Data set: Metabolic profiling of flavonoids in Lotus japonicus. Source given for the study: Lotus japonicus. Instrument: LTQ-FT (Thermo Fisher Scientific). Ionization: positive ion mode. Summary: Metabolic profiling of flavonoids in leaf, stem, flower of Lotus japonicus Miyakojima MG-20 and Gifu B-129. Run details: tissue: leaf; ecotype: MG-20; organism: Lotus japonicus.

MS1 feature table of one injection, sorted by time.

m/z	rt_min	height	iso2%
446.1787	25.60	4.8e4	-
300.2029	25.60	3.6e4	-
387.1277	25.60	1.7e4	-
271.1853	25.60	1.6e4	-
261.1319	25.63	2.8e4	-
382.1723	25.63	1.7e4	-
295.2684	25.65	6.5e4	-
250.2104	25.65	4.0e4	-
481.1337	25.65	2.2e4	-
271.1853	25.67	1.7e4	-
459.1516	25.68	8.5e4	-
505.3634	25.68	3.7e4	-
271.1852	25.73	1.8e4	-
328.2343	25.75	5.8e4	-
250.2104	25.76	4.0e4	-
305.1582	25.76	4.0e4	-
294.2610	25.79	2.2e4	-
252.2178	25.81	8.3e4	-
305.1583	25.84	3.8e4	-
300.2029	25.84	3.3e4	-
469.3557	25.86	9.5e4	4
376.0338	25.86	2.0e4	-
284.2079	25.87	4.6e4	-
252.2179	25.90	9.2e4	-
317.1218	25.90	2.6e4	-
312.1665	25.92	2.2e4	-
261.1319	25.95	2.3e4	-
272.1924	25.97	5.0e4	-
250.2103	25.97	3.8e4	-
317.1221	25.97	2.4e4	-
295.2684	25.98	7.1e4	-
327.2026	26.01	5.1e4	-
267.2370	26.05	2.7e4	-
372.2548	26.05	2.0e4	-
690.2207	26.05	1.9e4	-
573.2543	26.06	3.1e4	-
551.2722	26.06	1.6e4	-
568.2989	26.08	5.1e4	-
365.1587	26.14	5.3e4	-
250.2103	26.19	3.8e4	-
